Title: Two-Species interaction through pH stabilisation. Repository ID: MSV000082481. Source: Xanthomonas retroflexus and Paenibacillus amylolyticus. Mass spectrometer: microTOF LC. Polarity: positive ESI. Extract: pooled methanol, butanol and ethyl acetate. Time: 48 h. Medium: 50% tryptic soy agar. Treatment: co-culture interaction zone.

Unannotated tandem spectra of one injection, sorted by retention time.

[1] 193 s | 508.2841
ions = [(229.162, 999), (136.086, 462), (337.228, 404), (244.172, 350), (217.141, 287), (155.091, 262), (365.220, 220), (230.165, 204), (183.158, 161), (120.092, 137), (249.167, 133), (233.138, 125), (240.178, 115), (252.142, 112), (261.131, 93), (390.184, 89), (127.098, 70), (137.087, 68), (171.087, 66), (338.234, 66), (147.124, 58), (218.145, 57), (250.167, 56), (211.149, 54), (484.293, 53), (226.160, 49), (245.150, 46), (326.212, 44)]

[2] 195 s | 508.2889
ions = [(244.173, 999), (337.229, 889), (155.093, 757), (136.087, 724), (217.142, 628), (365.221, 511), (252.144, 410), (229.162, 402), (183.158, 390), (233.137, 345), (338.233, 238), (120.092, 233), (240.176, 212), (261.133, 210), (245.142, 188), (147.125, 153), (226.162, 150), (127.098, 137), (302.166, 114), (249.168, 111), (484.295, 110), (304.700, 107), (218.144, 100), (366.227, 100), (119.059, 96), (129.113, 88), (399.208, 84), (171.085, 82)]

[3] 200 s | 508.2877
ions = [(337.228, 999), (244.172, 901), (217.142, 642), (365.222, 458), (136.086, 457), (155.091, 443), (183.158, 409), (252.140, 370), (233.135, 258), (261.129, 233), (338.231, 226), (240.178, 226), (120.093, 173), (226.162, 160), (304.697, 136), (366.226, 111), (147.123, 109), (218.144, 104), (484.292, 97), (302.157, 88), (127.098, 79), (119.059, 74), (211.152, 69), (245.147, 67), (129.114, 59), (262.132, 59), (399.208, 56), (130.098, 53)]

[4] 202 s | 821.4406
ions = [(437.204, 999), (215.147, 991), (338.140, 677), (169.142, 665), (409.211, 587), (272.167, 451), (385.249, 211), (438.206, 176), (197.138, 153), (581.370, 147), (550.288, 137), (155.091, 126), (410.210, 98), (367.236, 97), (216.149, 91), (607.310, 87), (339.144, 82), (310.215, 82), (127.098, 82), (254.155, 80), (273.168, 79), (170.141, 68), (241.089, 66), (391.203, 66), (386.248, 61), (171.088, 53), (478.261, 50), (339.250, 49)]

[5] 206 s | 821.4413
ions = [(215.146, 999), (437.203, 993), (169.142, 640), (409.210, 591), (338.140, 555), (272.167, 519), (385.247, 204), (438.205, 192), (410.210, 165), (550.288, 165), (197.135, 139), (581.362, 133), (155.091, 127), (367.238, 126), (310.216, 100), (351.205, 91), (607.311, 85), (216.148, 81), (339.235, 79), (339.144, 72), (170.144, 70), (127.097, 68), (391.199, 60), (241.087, 60), (273.169, 57), (582.363, 49), (244.139, 48), (551.295, 48)]

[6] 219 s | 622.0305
ions = [(622.031, 999), (540.007, 164), (558.020, 57), (477.989, 50), (475.991, 43), (455.988, 41), (415.972, 35), (393.973, 33), (120.092, 30), (351.966, 28), (331.960, 27), (171.084, 27), (413.979, 26), (318.160, 19), (267.947, 18), (269.949, 18), (457.987, 18), (291.947, 16), (245.945, 15), (289.947, 15), (449.236, 14), (274.940, 14), (541.005, 14), (311.957, 13), (309.954, 13), (450.250, 13), (373.964, 13), (189.097, 13)]

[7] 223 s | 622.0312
ions = [(622.033, 999), (540.008, 157), (558.018, 54), (477.995, 53), (475.999, 44), (455.993, 42), (393.975, 36), (318.179, 34), (331.959, 27), (413.983, 26), (415.977, 26), (351.966, 25), (267.947, 25), (189.097, 23), (171.087, 23), (289.952, 21), (261.165, 21), (120.095, 20), (269.941, 16), (329.964, 16), (233.171, 15), (541.012, 15), (353.967, 14), (395.969, 13), (333.953, 13), (309.956, 12), (290.932, 12), (449.247, 12)]

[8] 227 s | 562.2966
ions = [(263.145, 999), (120.092, 348), (226.161, 345), (264.149, 236), (326.177, 224), (217.140, 201), (536.288, 199), (373.226, 180), (129.111, 161), (169.141, 150), (389.223, 132), (245.137, 129), (303.177, 103), (537.289, 102), (136.084, 99), (227.167, 97), (292.169, 89), (261.126, 87), (197.135, 78), (466.236, 78), (355.217, 76), (209.098, 74), (508.287, 71), (466.736, 68), (166.099, 67), (488.250, 64), (320.164, 63), (327.188, 62)]

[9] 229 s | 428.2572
ions = [(298.182, 999), (397.248, 529), (199.116, 423), (197.137, 419), (263.145, 372), (296.201, 321), (169.142, 255), (171.123, 231), (369.253, 187), (280.171, 165), (299.186, 153), (398.251, 142), (297.200, 89), (198.141, 88), (268.208, 83), (209.130, 77), (379.240, 68), (300.193, 64), (395.262, 63), (181.106, 55), (200.121, 53), (279.179, 52), (360.199, 52), (264.148, 47), (281.181, 45), (236.145, 44), (185.136, 41), (367.267, 41)]

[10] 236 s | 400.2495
ions = [(214.137, 999), (169.117, 639), (311.188, 321), (197.111, 302), (112.098, 288), (217.140, 277), (157.117, 212), (186.143, 190), (127.100, 136), (142.105, 136), (310.200, 133), (154.105, 131), (155.093, 117), (215.141, 113), (294.161, 111), (274.154, 102)]

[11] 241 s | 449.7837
ions = [(430.258, 999), (214.138, 292), (413.232, 263), (197.112, 257), (169.118, 240), (431.262, 211), (311.192, 137), (183.158, 117), (155.093, 113), (157.117, 112), (112.098, 105), (217.143, 103), (142.107, 102), (414.236, 88), (231.178, 67), (441.222, 65), (120.093, 56), (294.170, 52), (127.098, 48), (186.144, 47), (198.116, 46), (154.107, 45), (432.260, 45), (118.098, 43), (156.101, 41), (274.160, 40), (245.132, 32), (442.233, 32)]

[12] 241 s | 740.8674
ions = [(263.146, 999), (217.140, 287), (226.162, 265), (233.105, 159), (264.147, 144), (245.133, 140), (185.101, 94), (326.177, 80), (261.102, 79), (209.101, 72), (167.092, 69), (129.112, 66), (389.219, 65), (120.093, 59), (714.385, 55), (166.095, 46), (633.336, 44), (588.298, 44), (470.271, 40), (169.145, 39), (365.700, 35), (358.148, 35), (340.142, 33), (634.337, 33), (218.145, 32), (246.138, 31), (390.225, 30), (489.243, 28)]

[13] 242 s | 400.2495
ions = [(214.139, 999), (249.109, 959), (169.118, 819), (311.189, 645), (221.110, 578), (112.099, 511), (197.116, 508), (157.122, 450), (217.142, 363)]

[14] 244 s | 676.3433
ions = [(263.145, 999), (226.162, 362), (376.173, 257), (264.149, 219), (120.092, 151), (326.176, 123), (389.222, 114), (245.135, 105), (217.136, 100), (371.207, 82), (201.115, 81), (209.100, 75), (431.217, 64), (229.110, 58), (166.094, 56), (104.063, 54), (197.133, 53), (169.144, 52), (377.181, 50), (355.210, 49)]

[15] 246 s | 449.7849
ions = [(430.258, 999), (413.230, 262), (431.259, 249), (214.138, 240), (197.111, 211), (169.118, 193), (441.226, 123), (142.107, 108), (112.098, 106), (183.158, 94), (311.187, 92), (217.141, 88), (414.235, 75), (155.091, 68), (186.142, 61), (231.179, 57), (157.118, 55), (294.163, 47), (442.235, 38), (127.098, 33), (432.262, 32), (140.093, 31), (211.150, 31), (154.108, 30), (216.143, 30), (274.159, 30), (156.106, 30), (302.154, 28)]

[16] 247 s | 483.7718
ions = [(263.145, 999), (296.202, 967), (197.137, 819), (169.142, 699), (360.194, 611), (395.270, 399), (381.217, 273), (409.213, 272), (310.143, 230), (292.136, 218), (264.148, 199), (367.273, 189), (294.185, 163), (297.206, 154), (393.252, 139), (311.143, 114), (198.139, 110), (266.121, 105), (170.144, 99), (361.204, 85), (195.111, 82), (396.267, 82), (140.081, 82), (410.214, 79), (268.211, 76), (382.217, 65), (365.261, 61), (363.206, 60)]

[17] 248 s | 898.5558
ions = [(898.556, 999), (413.230, 173), (211.151, 135), (169.117, 130), (197.111, 121), (157.118, 93), (430.257, 89), (183.157, 82), (112.099, 77), (217.142, 65), (245.134, 65), (302.156, 60), (881.531, 60), (231.178, 57), (799.489, 55), (324.233, 47), (360.192, 47), (441.232, 47), (155.090, 43), (458.256, 42), (414.234, 39), (640.399, 34), (512.282, 32), (623.364, 31), (882.524, 29), (399.208, 29), (782.459, 29), (294.162, 28)]

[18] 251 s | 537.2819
ions = [(263.145, 999), (226.162, 564), (129.114, 466), (217.142, 432), (169.141, 343), (326.174, 271), (245.135, 264), (120.093, 235), (240.141, 225), (136.085, 225), (306.221, 197), (371.195, 175), (264.151, 174), (389.206, 169), (195.117, 169), (258.150, 141), (209.100, 141), (376.169, 135), (197.141, 132), (213.137, 128), (372.173, 119), (361.224, 117), (320.163, 116), (215.128, 112), (261.107, 106), (241.128, 105), (355.203, 93), (227.163, 92)]

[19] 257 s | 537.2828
ions = [(263.144, 999), (226.161, 460), (129.113, 419), (240.140, 333), (245.136, 282), (169.143, 234), (136.087, 227), (217.143, 226), (389.201, 196), (264.148, 179), (120.090, 175), (371.188, 171), (326.177, 167), (241.126, 124), (261.120, 107), (258.151, 98), (215.127, 91), (197.135, 87), (227.160, 87), (361.217, 83), (274.163, 82), (355.201, 82), (486.240, 82), (166.096, 77), (254.155, 73), (313.194, 72), (360.195, 67), (195.123, 66)]

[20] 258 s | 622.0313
ions = [(622.029, 999), (540.005, 205), (477.991, 59), (393.971, 56), (558.017, 52), (475.998, 46), (331.956, 45), (415.970, 37), (289.951, 37), (455.989, 36), (351.960, 36), (541.008, 25), (126.002, 24), (290.936, 24), (311.952, 23), (413.976, 21), (285.956, 16), (269.943, 16), (287.951, 15), (292.933, 15), (291.949, 14), (333.952, 13), (349.967, 13), (274.937, 13), (353.963, 12), (267.950, 12), (329.965, 12), (371.975, 11)]

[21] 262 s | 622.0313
ions = [(622.031, 999), (540.007, 156), (477.991, 61), (558.018, 53), (393.973, 48), (475.994, 36), (455.991, 35), (331.960, 31), (415.978, 24), (413.976, 22), (351.962, 22), (269.947, 16), (287.954, 14), (353.959, 14), (541.008, 14), (309.956, 14), (395.972, 13), (457.987, 13), (291.941, 13), (290.935, 12), (267.949, 12), (289.949, 12), (329.964, 11), (245.946, 10), (311.958, 10), (285.956, 10), (373.972, 10), (126.003, 9)]

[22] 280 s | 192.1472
ions = [(119.061, 999), (91.066, 547), (192.147, 116), (118.077, 112), (120.066, 82), (92.070, 62), (109.077, 53)]

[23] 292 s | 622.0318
ions = [(622.030, 999), (540.007, 147), (558.014, 67), (477.993, 50), (455.988, 38), (289.951, 30), (393.975, 28), (475.996, 28), (331.961, 27), (541.010, 26), (415.971, 22), (413.974, 21), (291.939, 17), (351.962, 17), (290.941, 16), (126.004, 16), (287.952, 16), (269.947, 12), (274.937, 12), (416.956, 11), (329.963, 11), (309.956, 9), (333.952, 9), (391.977, 9), (559.023, 9), (311.956, 9)]

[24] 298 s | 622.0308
ions = [(622.030, 999), (540.006, 170), (477.991, 68), (558.014, 55), (393.970, 51), (475.994, 41), (413.980, 32), (269.944, 28), (415.975, 26), (455.988, 26), (331.958, 24), (541.004, 20), (289.948, 19), (329.967, 18), (351.968, 16), (290.937, 16), (391.974, 15), (291.947, 14), (287.955, 13), (245.946, 12), (267.950, 12), (353.961, 11), (352.954, 11), (559.031, 10), (311.960, 10), (395.971, 10), (373.969, 9)]

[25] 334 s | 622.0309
ions = [(622.029, 999), (540.006, 162), (558.018, 59), (477.992, 49), (475.993, 46), (393.974, 35), (413.978, 29), (455.990, 28), (331.957, 25), (289.947, 24), (269.946, 22), (351.961, 22), (541.005, 21), (415.975, 18), (309.960, 16), (457.987, 14), (274.936, 13), (290.936, 13), (248.924, 12), (287.953, 12), (311.953, 12), (245.944, 11), (247.933, 10), (329.959, 10), (333.947, 10), (395.972, 9), (292.926, 9), (353.962, 9)]

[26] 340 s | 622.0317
ions = [(622.029, 999), (540.004, 179), (477.991, 75), (558.016, 45), (393.970, 39), (455.989, 38), (475.995, 36), (351.962, 27), (413.974, 25), (331.959, 23), (289.951, 21), (415.977, 20), (290.933, 18), (269.945, 17), (274.938, 16), (287.950, 15), (541.002, 15), (245.946, 14), (267.951, 13), (349.964, 13), (248.928, 11), (352.952, 11), (520.001, 11), (395.966, 11), (457.997, 10), (309.959, 10)]

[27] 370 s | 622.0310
ions = [(622.029, 999), (540.006, 164), (477.990, 56), (558.019, 46), (475.995, 46), (455.993, 40), (393.973, 38), (331.959, 37), (413.977, 28), (415.973, 24), (311.953, 18), (373.969, 17), (269.948, 16), (289.949, 15), (247.936, 14), (291.948, 14), (351.961, 14), (267.948, 14), (416.955, 14), (541.009, 13), (353.961, 12), (478.978, 12), (457.986, 12), (287.960, 12), (290.934, 12), (349.967, 11), (333.958, 11), (309.955, 10)]

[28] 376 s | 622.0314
ions = [(622.027, 999), (540.003, 204), (477.989, 82), (558.015, 55), (393.972, 44), (475.994, 38), (331.958, 32), (289.949, 30), (351.963, 29), (541.000, 28), (455.986, 27), (413.975, 26), (287.955, 24), (269.947, 21), (415.975, 19), (373.967, 19), (292.928, 16), (247.936, 16), (274.938, 16), (457.980, 16), (309.951, 16), (349.967, 12), (311.956, 11), (291.949, 11), (478.985, 11), (329.970, 11), (416.960, 11)]

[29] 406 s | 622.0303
ions = [(622.031, 999), (540.008, 150), (477.992, 68), (558.020, 58), (393.975, 58), (475.994, 45), (415.974, 43), (331.961, 43), (455.987, 39), (413.977, 29), (289.949, 25), (541.004, 24), (351.965, 22), (245.946, 21), (269.945, 19), (267.940, 15), (311.953, 15), (290.932, 15), (395.971, 14), (287.953, 12), (329.968, 12), (353.962, 11)]

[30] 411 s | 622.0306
ions = [(622.030, 999), (540.006, 142), (393.975, 54), (558.015, 54), (477.989, 49), (475.995, 42), (455.992, 39), (415.980, 35), (413.982, 29), (331.959, 28), (289.949, 18), (290.932, 17), (309.957, 17), (351.963, 17), (311.955, 13), (269.946, 13), (541.004, 12), (245.944, 12), (329.961, 11), (287.958, 11), (333.953, 11), (457.986, 11), (291.942, 11), (395.964, 11), (274.947, 10), (433.992, 10)]

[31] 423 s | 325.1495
ions = [(167.094, 999), (195.089, 928), (205.076, 905), (223.082, 842), (178.086, 776), (177.078, 449), (179.093, 427), (233.067, 283), (165.079, 265), (194.081, 253), (196.092, 209), (224.087, 203), (152.071, 200), (168.096, 188), (206.078, 132), (166.088, 113), (176.073, 102), (153.075, 57), (145.040, 55), (234.071, 53), (180.100, 51), (105.047, 48)]

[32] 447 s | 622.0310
ions = [(622.029, 999), (540.006, 156), (475.998, 54), (558.011, 47), (415.976, 45), (393.976, 41), (413.976, 36), (477.992, 35), (331.959, 34), (455.990, 29), (289.950, 28), (541.012, 23), (351.960, 20), (269.941, 17), (457.982, 17), (287.952, 14), (478.988, 14), (288.941, 12), (391.988, 12)]

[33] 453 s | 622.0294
ions = [(622.030, 999), (540.006, 185), (477.990, 79), (558.016, 63), (393.977, 52), (331.958, 49), (455.990, 47), (475.995, 32), (413.977, 26), (351.966, 25), (415.977, 25), (287.956, 24), (541.012, 19), (309.958, 16), (269.944, 16), (395.966, 15), (289.956, 14), (391.977, 11), (353.964, 11), (290.932, 11), (457.987, 10), (311.958, 10), (126.000, 10), (373.964, 9), (292.927, 9), (411.988, 9), (559.020, 9), (371.973, 8)]

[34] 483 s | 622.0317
ions = [(622.030, 999), (540.005, 152), (477.991, 54), (558.013, 49), (475.993, 44), (455.987, 42), (393.971, 41), (331.959, 29), (541.012, 27), (351.967, 24), (269.940, 22), (289.949, 21), (415.972, 20), (413.979, 17), (311.955, 16), (267.951, 13), (274.938, 13), (247.937, 12), (291.943, 12), (248.930, 11)]

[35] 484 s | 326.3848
ions = [(326.384, 999), (186.230, 196), (187.233, 31), (184.215, 28)]

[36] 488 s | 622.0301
ions = [(622.030, 999), (619.439, 203), (540.006, 188), (620.444, 66), (558.011, 66), (477.989, 58), (393.973, 55), (475.991, 41), (455.990, 40), (331.957, 34), (415.976, 28), (457.985, 22), (413.982, 20), (274.941, 18), (333.955, 17), (289.945, 16), (287.957, 15), (351.964, 15), (247.939, 15), (269.942, 14), (245.941, 14), (229.932, 13), (291.944, 13)]

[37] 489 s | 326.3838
ions = [(326.383, 999), (186.230, 234)]

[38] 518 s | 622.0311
ions = [(622.030, 999), (540.005, 152), (477.988, 68), (475.995, 53), (393.973, 46), (558.016, 42), (331.959, 34), (351.964, 30), (415.977, 29), (455.993, 27), (287.956, 27), (413.976, 27), (289.951, 16), (292.927, 14), (391.975, 14), (267.948, 13), (311.954, 13), (254.930, 12), (290.934, 12)]

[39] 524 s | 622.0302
ions = [(622.029, 999), (540.006, 176), (477.989, 58), (393.973, 46), (558.016, 42), (331.963, 33), (475.991, 31), (455.993, 28), (351.964, 23), (413.984, 20), (289.953, 20), (269.945, 19), (415.973, 17), (287.951, 16), (267.948, 16), (353.954, 15), (541.008, 15), (245.946, 14), (333.950, 13), (311.950, 13), (329.965, 13), (290.933, 12)]

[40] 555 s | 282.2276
ions = [(282.227, 999), (134.107, 922), (211.143, 159), (210.136, 154), (135.110, 63), (106.076, 49), (212.146, 21), (170.102, 13), (224.153, 13), (119.084, 13), (169.097, 12)]

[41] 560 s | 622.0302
ions = [(622.029, 999), (540.005, 174), (558.015, 74), (477.991, 61), (475.991, 57), (393.973, 51), (455.987, 45), (413.975, 30), (269.941, 29), (415.972, 27), (331.956, 27), (351.960, 24), (289.945, 23), (291.943, 18), (333.955, 16), (457.983, 16), (245.944, 16), (311.953, 15)]

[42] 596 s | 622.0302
ions = [(622.029, 999), (540.006, 149), (477.993, 69), (393.973, 57), (475.994, 48), (541.010, 46), (413.977, 43), (455.989, 41), (558.018, 37), (415.972, 33), (351.962, 32), (331.960, 28), (287.957, 28), (311.950, 23), (245.943, 21), (309.957, 19), (457.988, 19), (274.939, 19), (269.948, 19), (333.952, 19), (290.938, 17), (329.960, 16), (391.973, 16), (478.989, 16), (411.984, 15), (247.942, 14)]

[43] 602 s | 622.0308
ions = [(622.028, 999), (540.005, 181), (558.016, 63), (477.987, 54), (393.974, 50), (475.992, 44), (331.959, 39), (455.992, 38), (415.975, 24), (289.944, 22), (351.960, 22), (413.975, 21), (333.951, 18), (311.954, 18), (541.008, 17), (349.974, 16), (287.955, 15), (291.946, 15), (186.970, 14), (290.939, 14), (329.961, 14), (457.986, 14), (309.957, 14), (245.940, 13), (478.993, 12), (371.966, 12), (269.941, 12)]

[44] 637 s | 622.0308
ions = [(622.030, 999), (540.007, 139), (477.993, 71), (558.016, 69), (475.994, 51), (393.975, 44), (455.992, 44), (415.976, 34), (413.980, 33), (541.010, 27), (331.960, 27), (351.966, 25), (269.941, 22), (289.949, 18), (290.938, 17), (291.947, 17), (457.985, 17), (373.972, 15), (329.966, 15), (353.963, 14), (245.944, 13), (287.953, 13), (333.950, 13), (416.969, 11), (349.967, 11), (227.945, 11), (391.986, 10), (126.003, 10)]

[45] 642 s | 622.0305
ions = [(622.028, 999), (540.004, 179), (393.973, 59), (477.990, 54), (558.013, 51), (475.995, 37), (455.985, 31), (269.944, 30), (415.974, 27), (413.974, 25), (331.958, 23), (351.964, 22), (541.004, 19), (289.948, 18), (287.950, 16), (373.965, 15), (311.956, 14), (391.975, 13), (126.004, 12), (411.977, 12), (247.939, 11), (457.985, 11), (329.964, 10), (288.943, 10), (290.934, 9), (559.022, 9), (353.963, 9)]

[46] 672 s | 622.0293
ions = [(622.029, 999), (540.006, 177), (558.013, 74), (477.990, 46), (393.970, 43), (475.990, 43), (455.990, 34), (289.948, 29), (415.973, 29), (331.958, 29), (351.961, 27), (457.979, 20), (413.977, 20), (311.953, 18), (352.947, 17), (248.931, 15), (541.004, 15), (290.931, 15), (291.945, 15), (204.976, 14), (245.941, 14)]

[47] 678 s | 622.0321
ions = [(622.028, 999), (540.007, 150), (558.015, 71), (477.986, 60), (475.995, 43), (393.976, 38), (335.218, 33), (413.975, 32), (455.987, 32), (331.960, 30), (415.974, 29), (289.950, 28), (309.953, 27), (619.381, 22), (329.966, 19)]

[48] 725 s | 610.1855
ions = [(355.073, 999), (285.015, 380), (239.101, 341), (299.068, 323), (356.073, 277), (221.092, 186), (418.997, 176), (167.063, 176), (267.004, 157), (286.017, 137), (281.055, 127), (300.067, 125), (357.071, 117), (400.990, 116), (240.100, 114), (149.054, 89), (415.039, 75), (225.051, 64), (301.069, 63), (287.008, 61), (344.979, 59), (373.086, 51), (419.995, 48), (401.988, 43), (326.969, 43), (147.076, 42), (222.091, 41), (241.097, 41)]

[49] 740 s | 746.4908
ions = [(495.268, 999), (551.329, 767), (607.392, 638), (439.206, 363), (496.268, 307), (608.395, 288), (552.333, 255), (663.454, 145), (383.142, 128), (440.208, 122), (664.458, 73), (497.271, 69), (553.335, 63), (609.407, 47)]

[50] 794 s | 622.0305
ions = [(622.030, 999), (540.007, 140), (477.987, 61), (393.971, 59), (413.982, 56), (558.016, 55), (331.958, 52), (475.992, 51), (351.969, 36), (455.987, 32), (415.972, 30), (269.943, 28), (311.961, 24), (287.951, 22), (329.960, 21)]

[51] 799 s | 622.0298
ions = [(622.030, 999), (540.006, 173), (477.990, 59), (393.971, 58), (558.013, 51), (455.990, 37), (475.994, 34), (413.980, 29), (415.977, 28), (331.956, 27), (289.950, 27), (267.946, 18), (311.950, 18), (269.944, 17), (541.007, 15), (351.965, 14), (352.949, 14), (290.933, 13), (287.952, 13), (274.938, 12), (245.943, 12), (247.938, 12), (333.953, 11), (309.957, 11), (353.966, 11), (291.942, 10), (391.976, 10), (349.962, 10)]

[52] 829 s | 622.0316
ions = [(622.029, 999), (540.005, 139), (477.988, 59), (558.016, 45), (475.993, 41), (393.972, 40), (455.989, 37), (331.957, 29), (413.976, 25), (415.975, 24), (351.963, 22), (269.944, 22), (541.004, 18), (289.950, 18), (353.955, 15), (126.002, 15), (329.965, 12), (274.938, 12), (457.986, 11), (311.954, 11), (287.952, 11), (309.959, 10), (349.961, 10), (395.969, 10), (267.948, 10), (478.984, 10), (243.946, 9), (373.964, 9)]

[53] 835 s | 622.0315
ions = [(622.028, 999), (540.005, 143), (477.987, 67), (393.974, 44), (475.992, 42), (558.018, 40), (455.991, 36), (413.978, 35), (331.959, 30), (351.963, 28), (415.973, 25), (541.007, 21), (287.954, 18), (269.943, 18), (289.951, 17), (329.962, 14), (290.938, 14), (371.972, 13), (309.957, 12), (245.946, 12), (373.967, 11), (349.973, 10), (352.950, 10), (274.936, 10), (478.983, 10), (267.950, 10), (411.978, 9), (353.961, 8)]
